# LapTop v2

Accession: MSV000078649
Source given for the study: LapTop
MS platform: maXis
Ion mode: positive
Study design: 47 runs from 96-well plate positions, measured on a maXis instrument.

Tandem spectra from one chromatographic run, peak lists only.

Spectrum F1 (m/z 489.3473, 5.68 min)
ms2 = [(487.337,100),(105.071,44),(347.220,40),(371.215,39),(147.116,31),(305.179,27),(469.331,27),(173.089,25),(159.115,23),(241.202,21),(164.804,21),(98.983,20),(227.063,20),(151.150,20)]

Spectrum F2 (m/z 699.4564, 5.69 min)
ms2 = [(511.341,100),(512.339,86),(697.420,75),(319.239,65),(696.488,54),(149.100,52),(407.182,45),(403.237,44),(279.169,44),(167.105,43),(663.419,42),(133.101,41),(445.274,40),(586.339,40)]

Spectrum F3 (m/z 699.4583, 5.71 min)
ms2 = [(512.340,100),(697.425,95),(681.425,90),(225.122,72),(401.265,72),(173.132,71),(133.098,68),(513.339,67),(231.141,66),(561.329,66),(184.077,66),(171.113,65),(365.138,65),(245.133,63)]

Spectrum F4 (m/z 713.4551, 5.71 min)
ms2 = [(711.401,100),(415.247,78),(184.070,69),(157.087,66),(145.103,65),(227.126,65),(431.233,56),(518.307,56),(335.180,54),(545.347,53),(633.381,52),(529.358,51),(356.214,49),(433.244,48)]

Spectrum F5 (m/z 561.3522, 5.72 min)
ms2 = [(345.202,100),(346.210,44),(559.351,33),(275.126,29),(387.211,27),(107.086,21),(171.101,21),(191.100,19),(347.213,19),(559.331,17),(559.317,17),(421.254,16),(223.100,15),(293.207,13)]

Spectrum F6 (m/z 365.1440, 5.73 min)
ms2 = [(94.029,100),(121.105,92),(251.189,90),(105.032,86),(167.073,85),(81.090,82),(153.031,75),(201.084,72),(145.102,67),(174.130,67),(191.173,67),(133.103,65),(171.013,65),(109.032,64)]

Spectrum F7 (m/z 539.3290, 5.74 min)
ms2 = [(105.077,100),(536.390,85),(537.306,85),(165.130,83),(163.112,73),(365.140,72),(161.097,70),(277.217,67),(125.095,65),(156.066,65),(474.268,57),(357.198,55),(175.149,55),(263.205,55)]

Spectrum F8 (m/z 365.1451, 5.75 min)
ms2 = [(105.034,100),(107.082,50),(95.087,35),(121.063,33),(265.157,32),(211.066,32),(209.043,30),(121.090,29),(209.152,29),(267.188,29),(167.107,28),(224.124,28),(261.196,28),(356.698,27)]

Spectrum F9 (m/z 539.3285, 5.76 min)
ms2 = [(537.340,100),(125.101,63),(111.083,49),(95.085,45),(203.073,41),(93.068,32),(536.965,31),(497.324,30),(377.252,28),(269.145,27),(127.073,27),(283.217,27),(168.116,26),(349.233,26)]

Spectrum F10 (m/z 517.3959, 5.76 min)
ms2 = [(515.369,100),(399.218,38),(184.077,36),(515.292,31),(261.186,24),(143.085,22),(433.286,20),(333.198,16),(271.123,15),(210.111,14),(167.106,14),(515.445,14),(149.018,14),(202.086,14)]

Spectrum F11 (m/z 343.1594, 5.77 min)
ms2 = [(105.034,100),(163.075,22),(106.036,11),(164.078,6),(107.039,4),(88.088,3),(231.102,3),(341.212,3),(159.115,3),(95.085,3),(341.307,3),(83.970,2),(143.032,2),(169.110,2)]

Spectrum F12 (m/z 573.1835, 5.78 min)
ms2 = [(233.079,100),(385.232,96),(571.352,75),(451.138,67),(181.127,50),(225.143,50),(571.391,45),(381.093,43),(529.343,43),(333.200,42),(559.322,42),(401.235,40),(344.220,38),(393.223,38)]

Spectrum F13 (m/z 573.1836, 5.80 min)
ms2 = [(385.236,100),(571.389,80),(386.233,66),(233.080,56),(261.109,41),(259.129,40),(547.351,39),(209.113,36),(145.103,36),(519.296,35),(361.222,35),(173.134,33),(559.327,33),(211.100,31)]

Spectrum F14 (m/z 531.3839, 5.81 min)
ms2 = [(529.349,100),(147.855,18),(261.104,17),(347.218,16),(249.142,16),(133.101,15),(217.118,14),(513.366,14),(413.269,14),(511.340,14),(105.034,14),(277.166,14),(391.246,14),(459.257,13)]

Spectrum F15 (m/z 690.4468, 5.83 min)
ms2 = [(184.073,100),(687.439,24),(124.998,22),(690.446,16),(345.205,11),(221.118,11),(105.072,11),(135.049,10),(186.075,10),(293.212,10),(365.129,10),(301.169,9),(395.241,9),(399.244,9)]

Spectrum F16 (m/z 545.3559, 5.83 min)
ms2 = [(345.205,100),(543.324,75),(193.118,59),(403.245,50),(489.319,50),(227.124,48),(131.092,44),(429.262,42),(365.130,40),(387.222,40),(159.117,37),(525.316,37),(279.152,37),(431.276,36)]

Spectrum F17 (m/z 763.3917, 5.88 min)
ms2 = [(421.232,100),(422.235,28),(321.145,23),(365.135,20),(146.980,11),(221.056,7),(322.145,4),(423.243,4),(167.109,3),(141.085,2),(211.092,2),(163.075,2),(145.103,2),(419.229,2)]

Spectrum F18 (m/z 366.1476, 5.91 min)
ms2 = [(243.101,100),(105.034,77),(244.102,26),(163.069,16),(119.087,15),(106.037,10),(331.138,10),(329.054,9),(220.182,9),(239.165,9),(323.168,8),(224.222,8),(115.053,8),(163.088,8)]

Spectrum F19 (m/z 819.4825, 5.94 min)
ms2 = [(563.227,100),(365.133,78),(817.484,62),(475.298,57),(405.152,52),(401.176,50),(505.287,47),(473.277,46),(184.076,46),(487.283,45),(391.215,43),(477.276,43),(209.117,42),(291.159,42)]

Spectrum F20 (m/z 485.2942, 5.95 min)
ms2 = [(313.276,100),(98.984,36),(155.009,29),(314.278,24),(483.309,18),(315.284,13),(119.086,12),(213.174,11),(209.109,11),(151.078,10),(169.048,10),(173.100,10),(269.149,10),(163.126,10)]

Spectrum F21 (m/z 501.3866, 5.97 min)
ms2 = [(227.129,100),(245.142,89),(171.102,82),(313.278,69),(125.095,65),(97.102,58),(499.306,52),(228.125,35),(107.085,32),(314.275,31),(95.083,28),(135.082,24),(209.205,24),(246.139,24)]

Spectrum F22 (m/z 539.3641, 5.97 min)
ms2 = [(267.121,100),(537.337,93),(95.085,73),(184.073,62),(269.129,48),(121.063,47),(261.106,47),(317.211,47),(519.344,44),(175.113,41),(121.099,40),(536.344,40),(80.931,40),(133.103,38)]

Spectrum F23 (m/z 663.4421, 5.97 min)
ms2 = [(365.134,100),(245.139,96),(227.127,93),(313.271,65),(366.140,49),(145.100,32),(483.366,31),(661.442,28),(184.076,27),(484.368,27),(171.098,25),(314.273,21),(205.122,20),(246.144,20)]

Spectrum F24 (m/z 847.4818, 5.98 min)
ms2 = [(591.225,100),(685.412,95),(429.170,94),(347.092,80),(659.357,76),(808.002,73),(497.310,66),(592.226,62),(686.413,48),(405.132,47),(430.180,46),(184.073,41),(245.139,30),(660.365,30)]

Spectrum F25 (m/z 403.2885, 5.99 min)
ms2 = [(403.283,100),(285.191,16),(385.273,15),(105.072,8),(184.072,7),(201.050,7),(206.980,7),(231.012,7),(231.108,6),(340.335,6),(365.138,6),(401.273,6),(119.085,6),(177.089,6)]

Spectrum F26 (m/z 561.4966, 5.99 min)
ms2 = [(345.210,100),(337.187,61),(545.345,60),(193.086,60),(559.359,60),(119.087,53),(459.262,53),(319.195,51),(335.186,43),(391.236,43),(543.327,41),(515.964,40),(463.323,40),(193.119,39)]

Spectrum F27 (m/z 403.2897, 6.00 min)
ms2 = [(385.266,100),(381.241,49),(285.184,45),(153.114,43),(319.190,42),(152.075,40),(236.114,40),(253.074,39),(385.696,39),(210.125,38),(179.091,37),(286.132,37),(323.232,36),(108.092,35)]

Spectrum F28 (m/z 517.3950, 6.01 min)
ms2 = [(515.368,100),(227.123,14),(125.094,13),(171.102,12),(107.084,9),(514.350,9),(228.135,8),(433.298,7),(315.195,6),(481.346,6),(335.182,6),(346.236,6),(132.166,6),(261.111,6)]

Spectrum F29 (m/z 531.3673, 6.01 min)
ms2 = [(531.364,100),(529.353,41),(415.285,15),(457.291,9),(372.251,8),(455.318,7),(473.330,6),(189.164,6),(389.268,6),(279.160,6),(529.418,6),(401.309,6),(153.091,6),(413.262,6)]

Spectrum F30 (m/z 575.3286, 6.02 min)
ms2 = [(573.410,100),(317.208,29),(301.141,27),(123.043,26),(391.215,24),(191.111,24),(572.404,23),(291.163,20),(514.359,20),(247.133,20),(297.243,20),(335.179,19),(143.106,18),(193.114,17)]

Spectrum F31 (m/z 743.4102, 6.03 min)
ms2 = [(483.368,100),(484.373,39),(171.101,20),(125.095,16),(227.127,10),(403.282,10),(313.275,8),(107.085,8),(485.370,8),(228.135,7),(189.110,6),(153.088,5),(433.248,5),(245.132,5)]

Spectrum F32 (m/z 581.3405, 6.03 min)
ms2 = [(301.141,100),(393.224,71),(579.311,61),(437.211,36),(302.143,31),(307.191,22),(347.184,21),(123.078,20),(371.241,19),(394.226,19),(139.072,18),(578.852,17),(125.095,16),(284.231,16)]

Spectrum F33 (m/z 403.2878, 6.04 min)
ms2 = [(151.111,100),(120.081,75),(118.927,66),(123.019,66),(171.118,66),(98.110,65),(183.121,65),(303.209,65),(304.145,65),(165.103,62),(207.141,62),(127.111,61),(145.016,61),(194.121,61)]

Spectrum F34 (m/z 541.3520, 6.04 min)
ms2 = [(539.352,100),(261.109,71),(301.140,30),(267.156,25),(538.344,18),(245.144,14),(265.175,14),(397.223,14),(343.218,13),(249.138,13),(227.122,13),(265.140,13),(537.341,12),(177.105,11)]

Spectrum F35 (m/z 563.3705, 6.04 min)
ms2 = [(283.224,100),(561.339,60),(284.224,27),(372.245,24),(347.219,22),(125.096,21),(301.141,19),(227.130,18),(463.264,17),(151.113,14),(373.246,14),(189.111,14),(207.094,13),(319.189,12)]

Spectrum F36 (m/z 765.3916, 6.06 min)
ms2 = [(283.019,100),(505.348,90),(765.381,71),(506.351,31),(483.365,16),(125.096,16),(171.103,15),(763.448,15),(189.110,14),(203.051,12),(491.291,12),(228.139,12),(153.094,12),(439.229,12)]

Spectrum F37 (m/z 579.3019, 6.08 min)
ms2 = [(301.140,100),(302.141,33),(577.356,17),(283.149,15),(576.280,13),(205.120,12),(521.317,12),(261.143,12),(193.133,11),(576.425,11),(333.226,11),(576.323,11),(253.109,10),(252.167,10)]

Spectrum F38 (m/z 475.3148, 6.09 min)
ms2 = [(473.332,100),(173.098,91),(175.134,60),(147.117,59),(473.801,58),(199.151,57),(366.922,55),(123.043,53),(335.229,53),(273.124,52),(202.159,51),(401.368,51),(337.227,50),(330.704,48)]

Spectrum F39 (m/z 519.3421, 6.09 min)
ms2 = [(517.385,100),(227.127,8),(245.134,8),(516.368,7),(311.258,5),(481.355,4),(125.098,4),(482.351,4),(171.103,4),(475.320,3),(195.097,3),(135.081,3),(167.108,3),(193.119,2)]

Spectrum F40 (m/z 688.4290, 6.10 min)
ms2 = [(505.349,100),(629.342,54),(630.350,23),(146.980,22),(506.354,20),(483.359,16),(125.095,15),(171.101,13),(184.072,12),(685.432,9),(227.126,8),(449.328,8),(686.425,7),(320.199,7)]

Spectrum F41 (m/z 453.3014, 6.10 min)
ms2 = [(451.276,100),(185.131,97),(237.173,74),(149.098,72),(421.846,69),(207.141,67),(450.269,65),(170.094,62),(204.098,62),(208.135,62),(147.118,61),(165.056,61),(195.080,61),(136.921,60)]

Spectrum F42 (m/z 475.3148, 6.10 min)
ms2 = [(473.334,100),(473.284,99),(161.091,44),(187.155,44),(319.222,43),(454.776,37),(225.110,34),(161.133,34),(211.100,34),(457.299,34),(223.184,33),(233.093,33),(426.375,33),(290.156,32)]

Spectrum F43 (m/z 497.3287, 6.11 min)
ms2 = [(495.325,100),(151.074,90),(135.117,85),(479.370,74),(149.126,72),(283.161,69),(351.198,63),(352.717,63),(334.257,59),(148.950,58),(340.716,58),(423.367,58),(467.278,56),(478.331,56)]

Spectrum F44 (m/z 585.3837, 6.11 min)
ms2 = [(583.359,100),(471.313,78),(319.229,76),(144.078,65),(191.112,56),(582.365,56),(227.126,53),(177.110,52),(289.167,51),(399.241,50),(415.243,50),(582.398,48),(377.235,46),(135.079,42)]

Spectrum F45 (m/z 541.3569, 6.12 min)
ms2 = [(539.351,100),(538.342,52),(245.135,29),(189.162,20),(261.103,20),(277.166,20),(403.241,19),(171.101,18),(227.127,17),(386.231,17),(173.130,15),(132.095,14),(259.170,14),(338.195,14)]

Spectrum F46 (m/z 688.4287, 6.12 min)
ms2 = [(505.348,100),(629.341,59),(184.072,53),(630.341,38),(146.981,32),(686.432,24),(483.372,22),(419.244,19),(506.352,19),(685.422,18),(379.205,15),(171.116,13),(124.997,12),(407.295,12)]

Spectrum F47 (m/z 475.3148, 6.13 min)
ms2 = [(473.320,100),(473.288,78),(105.070,66),(121.101,60),(133.085,58),(473.349,58),(371.162,49),(336.657,40),(377.742,40),(111.088,40),(169.102,40),(179.175,40),(472.787,40),(149.132,39)]

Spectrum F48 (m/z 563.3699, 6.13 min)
ms2 = [(561.339,100),(561.384,77),(363.202,17),(193.119,16),(545.334,16),(231.144,16),(267.121,15),(177.092,14),(277.185,14),(321.195,14),(123.077,14),(151.110,14),(344.188,14),(209.118,13)]

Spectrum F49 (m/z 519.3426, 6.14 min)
ms2 = [(517.384,100),(516.371,9),(227.126,6),(481.353,5),(245.139,5),(311.255,4),(499.367,3),(289.157,2),(320.233,2),(278.142,2),(434.283,2),(125.095,2),(145.098,2),(191.107,2)]

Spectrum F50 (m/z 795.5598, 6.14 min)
ms2 = [(193.123,100),(793.461,81),(105.069,66),(521.316,53),(251.127,50),(213.090,50),(476.264,50),(509.246,50),(243.130,47),(401.703,47),(347.194,46),(791.492,45),(385.227,45),(675.453,45)]

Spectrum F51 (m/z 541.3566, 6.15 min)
ms2 = [(539.352,100),(403.237,25),(538.360,25),(227.127,24),(131.089,19),(538.824,19),(249.145,19),(277.221,19),(475.307,19),(107.086,18),(149.134,18),(333.207,18),(339.293,18),(449.335,18)]

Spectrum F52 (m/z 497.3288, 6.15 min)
ms2 = [(217.139,100),(125.094,58),(163.135,53),(149.137,53),(111.117,52),(177.158,51),(479.370,51),(495.339,50),(189.165,49),(481.345,49),(109.102,46),(494.306,46),(263.237,44),(161.131,43)]

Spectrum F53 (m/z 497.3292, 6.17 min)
ms2 = [(494.316,100),(109.101,82),(337.273,80),(495.328,79),(166.090,77),(203.184,65),(187.146,61),(217.147,58),(479.365,56),(431.276,47),(462.399,47),(102.069,46),(107.090,44),(95.054,42)]

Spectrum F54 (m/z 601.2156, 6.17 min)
ms2 = [(381.094,100),(233.079,83),(479.167,48),(599.352,26),(382.099,21),(234.080,19),(599.421,15),(105.033,14),(335.174,11),(480.166,9),(559.340,9),(293.165,9),(223.145,9),(365.129,8)]

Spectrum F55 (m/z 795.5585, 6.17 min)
ms2 = [(184.072,100),(793.417,42),(217.156,33),(291.190,33),(149.108,31),(405.258,31),(263.160,31),(595.319,29),(157.099,28),(792.479,28),(491.308,27),(525.315,25),(393.258,23),(792.531,23)]

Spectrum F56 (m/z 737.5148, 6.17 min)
ms2 = [(735.456,100),(735.441,61),(175.073,54),(184.080,46),(667.394,45),(289.184,44),(227.129,42),(733.470,39),(437.217,37),(279.238,35),(267.112,34),(132.098,33),(409.253,33),(552.336,33)]

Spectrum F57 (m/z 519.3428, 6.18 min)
ms2 = [(517.380,100),(516.373,23),(171.104,21),(227.128,15),(245.136,11),(517.311,10),(184.066,8),(311.256,7),(401.241,6),(223.127,6),(453.800,6),(329.256,6),(93.067,5),(337.274,5)]

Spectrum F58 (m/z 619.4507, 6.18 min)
ms2 = [(617.422,100),(617.360,81),(585.360,51),(616.413,45),(261.184,38),(119.081,37),(184.068,36),(616.357,34),(419.240,32),(191.105,31),(345.264,31),(335.218,26),(415.239,26),(339.039,24)]

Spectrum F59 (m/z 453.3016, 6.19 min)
ms2 = [(451.298,100),(435.324,59),(145.102,50),(428.077,48),(91.054,43),(133.087,42),(189.015,41),(291.152,39),(366.316,37),(191.830,36),(393.878,36),(102.067,35),(291.268,35),(197.094,34)]

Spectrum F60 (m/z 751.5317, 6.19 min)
ms2 = [(749.436,100),(749.444,99),(184.072,64),(175.152,58),(293.216,57),(437.222,56),(561.340,55),(269.142,52),(436.221,50),(163.115,45),(748.424,44),(563.330,44),(367.256,43),(748.477,43)]

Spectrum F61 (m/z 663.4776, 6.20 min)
ms2 = [(184.074,100),(661.436,20),(154.080,9),(365.134,8),(124.998,7),(291.199,7),(185.075,6),(305.099,6),(661.386,6),(660.473,6),(194.104,6),(347.211,6),(631.362,6),(345.209,5)]

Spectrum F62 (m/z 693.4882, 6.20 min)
ms2 = [(184.073,100),(185.074,30),(691.384,26),(227.129,22),(275.202,18),(119.085,16),(691.474,14),(377.240,14),(145.097,14),(691.430,14),(510.283,13),(454.246,12),(163.111,12),(257.152,12)]

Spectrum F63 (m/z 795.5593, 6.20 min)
ms2 = [(184.073,100),(791.450,65),(185.079,64),(793.477,59),(331.174,54),(377.231,40),(411.234,40),(691.356,39),(791.501,36),(242.104,35),(125.094,34),(191.113,34),(496.324,34),(129.071,33)]

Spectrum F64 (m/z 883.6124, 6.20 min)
ms2 = [(125.094,100),(881.559,72),(291.191,68),(125.062,62),(698.463,58),(193.116,56),(341.200,56),(587.360,54),(561.322,51),(191.104,50),(739.886,49),(432.226,48),(529.354,48),(583.438,47)]

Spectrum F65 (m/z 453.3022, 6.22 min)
ms2 = [(451.285,100),(321.201,91),(451.312,84),(293.175,75),(408.435,73),(337.278,72),(301.083,71),(231.045,69),(245.183,69),(135.116,65),(290.160,65),(196.951,62),(319.165,59),(318.203,58)]

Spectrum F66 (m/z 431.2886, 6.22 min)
ms2 = [(429.317,100),(411.365,35),(155.097,29),(147.117,27),(428.764,27),(311.290,26),(177.106,25),(133.087,21),(199.123,20),(317.198,19),(408.720,18),(429.250,18),(109.101,18),(167.104,18)]

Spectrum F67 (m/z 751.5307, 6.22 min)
ms2 = [(749.440,100),(184.072,87),(749.502,54),(547.352,53),(427.221,46),(648.390,44),(439.226,43),(452.248,43),(747.467,43),(340.213,40),(266.110,38),(609.332,38),(463.213,37),(601.415,35)]

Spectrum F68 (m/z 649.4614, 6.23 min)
ms2 = [(647.407,100),(646.379,57),(356.240,52),(445.255,51),(373.270,44),(165.128,43),(500.319,41),(335.194,40),(365.135,40),(379.210,39),(211.063,38),(333.211,38),(633.383,36),(646.417,35)]

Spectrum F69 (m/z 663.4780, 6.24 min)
ms2 = [(184.071,100),(661.445,38),(661.389,37),(365.133,31),(660.416,31),(351.176,25),(105.072,25),(131.084,23),(227.125,23),(210.108,20),(126.086,19),(347.177,19),(378.226,19),(661.731,19)]

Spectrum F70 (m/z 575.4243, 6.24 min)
ms2 = [(573.398,100),(261.142,42),(572.370,21),(213.110,20),(542.349,20),(415.283,20),(263.160,20),(573.351,19),(506.454,19),(469.158,19),(195.103,17),(382.842,17),(393.156,17),(293.212,16)]

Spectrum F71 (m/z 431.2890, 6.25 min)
ms2 = [(429.321,100),(428.265,48),(237.114,45),(142.939,44),(151.147,43),(411.378,43),(428.402,41),(107.085,41),(123.116,40),(428.795,40),(136.120,39),(429.287,39),(177.050,37),(113.851,37)]

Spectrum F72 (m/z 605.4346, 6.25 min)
ms2 = [(603.385,100),(567.322,93),(151.073,66),(123.043,59),(565.376,50),(212.081,42),(596.170,41),(193.121,40),(290.227,40),(95.975,39),(179.954,39),(522.375,39),(93.073,38),(171.110,38)]

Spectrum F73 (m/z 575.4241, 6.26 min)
ms2 = [(573.397,100),(261.142,64),(573.336,59),(572.405,43),(261.103,41),(261.183,31),(365.146,31),(164.077,27),(161.130,26),(174.133,26),(286.997,26),(410.000,26),(517.385,26),(543.327,26)]

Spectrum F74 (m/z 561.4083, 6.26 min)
ms2 = [(109.102,100),(421.257,97),(125.092,94),(559.348,94),(277.173,81),(447.271,81),(227.130,68),(547.365,67),(351.219,65),(347.180,64),(150.105,61),(175.092,61),(221.151,60),(275.198,60)]

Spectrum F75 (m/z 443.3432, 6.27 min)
ms2 = [(441.323,100),(259.233,42),(105.068,42),(150.105,40),(441.257,40),(200.110,38),(187.076,37),(217.052,37),(198.111,37),(424.947,37),(99.082,35),(147.115,35),(160.084,35),(331.198,35)]

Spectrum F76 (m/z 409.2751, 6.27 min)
ms2 = [(159.115,100),(144.081,86),(321.211,75),(363.248,74),(264.125,69),(277.105,69),(407.241,69),(156.109,68),(351.198,67),(341.201,65),(346.015,65),(308.299,64),(333.259,64),(110.061,63)]

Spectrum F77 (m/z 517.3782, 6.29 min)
ms2 = [(515.368,100),(317.205,12),(195.097,11),(335.218,7),(107.094,6),(174.096,5),(123.111,5),(333.203,5),(207.123,4),(275.136,4),(368.336,4),(161.090,4),(486.287,4),(235.149,4)]

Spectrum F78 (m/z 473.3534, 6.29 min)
ms2 = [(120.087,100),(173.134,91),(471.345,86),(105.065,75),(145.100,75),(177.089,68),(257.168,66),(359.219,66),(340.826,65),(172.128,64),(448.968,63),(455.315,62),(163.118,60),(165.105,60)]

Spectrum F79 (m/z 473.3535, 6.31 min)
ms2 = [(182.097,100),(144.059,97),(171.123,93),(190.118,93),(93.069,92),(165.135,90),(103.847,89),(229.051,89),(143.083,87),(157.095,87),(173.132,85),(425.374,85),(213.157,84),(95.083,82)]

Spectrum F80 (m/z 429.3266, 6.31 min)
ms2 = [(423.203,100),(82.996,95),(207.029,94),(129.093,92),(199.146,86),(116.053,84),(182.946,83),(187.151,83),(86.005,81),(157.099,81),(179.064,81),(145.100,78),(422.450,78),(137.090,76)]

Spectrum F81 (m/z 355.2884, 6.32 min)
ms2 = [(151.115,100),(321.001,100),(155.106,96),(321.250,96),(167.140,94),(339.092,93),(249.195,89),(205.210,85),(281.185,85),(109.068,83),(201.007,80),(230.274,78),(93.013,76),(231.048,76)]

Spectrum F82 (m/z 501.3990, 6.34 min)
ms2 = [(499.379,100),(499.303,64),(191.181,31),(147.114,30),(161.134,28),(481.331,27),(180.111,26),(444.337,26),(97.108,25),(161.066,25),(136.058,24),(258.120,24),(166.100,22),(123.118,22)]

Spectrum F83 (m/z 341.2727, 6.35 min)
ms2 = [(341.268,100),(105.035,23),(175.181,14),(165.159,12),(277.085,12),(97.878,12),(145.013,12),(233.065,11),(145.109,11),(163.072,10),(174.138,10),(214.168,10),(269.185,10),(310.889,10)]

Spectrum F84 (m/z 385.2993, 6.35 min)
ms2 = [(145.068,100),(153.050,85),(176.072,83),(187.776,83),(207.049,80),(131.087,78),(145.018,78),(107.047,77),(86.121,73),(154.963,73),(169.793,73),(173.132,73),(199.151,73),(244.213,73)]

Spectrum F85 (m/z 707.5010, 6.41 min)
ms2 = [(355.282,100),(705.432,81),(521.342,67),(365.136,60),(227.129,55),(184.071,55),(367.192,51),(133.105,47),(435.236,46),(704.470,43),(287.145,42),(526.300,41),(255.182,38),(263.169,38)]

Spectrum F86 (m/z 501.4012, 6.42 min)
ms2 = [(499.376,100),(499.305,38),(483.382,33),(208.115,25),(433.202,23),(428.324,23),(119.087,22),(121.105,22),(167.105,22),(147.114,21),(486.327,21),(133.105,21),(105.064,20),(191.177,20)]

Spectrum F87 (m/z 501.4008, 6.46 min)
ms2 = [(499.370,100),(499.315,28),(107.090,22),(307.148,14),(65.977,14),(485.288,14),(95.087,13),(201.078,13),(213.166,13),(215.177,13),(233.114,12),(175.042,12),(498.380,12),(133.062,12)]

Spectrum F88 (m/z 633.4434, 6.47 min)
ms2 = [(633.435,100),(317.170,34),(631.420,22),(630.459,16),(319.190,15),(367.200,14),(147.120,14),(193.133,10),(203.139,10),(266.172,10),(461.330,10),(518.908,10),(254.201,10),(186.139,9)]

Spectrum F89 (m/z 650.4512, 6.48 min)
ms2 = [(184.073,100),(195.097,14),(647.429,13),(125.000,12),(107.087,11),(648.428,10),(277.149,9),(185.070,9),(238.166,8),(249.152,7),(630.391,7),(255.182,7),(311.260,7),(233.113,7)]

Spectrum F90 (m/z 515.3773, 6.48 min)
ms2 = [(513.353,100),(187.146,34),(435.324,32),(171.121,29),(199.143,29),(121.100,29),(255.182,29),(107.087,28),(185.130,28),(421.314,28),(399.292,27),(331.233,26),(397.269,26),(203.175,25)]

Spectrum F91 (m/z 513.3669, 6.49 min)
ms2 = [(175.110,100),(511.338,97),(399.285,75),(141.091,66),(171.114,65),(161.148,64),(191.178,64),(135.115,59),(159.120,59),(355.216,55),(203.137,54),(413.308,53),(163.145,50),(203.180,50)]
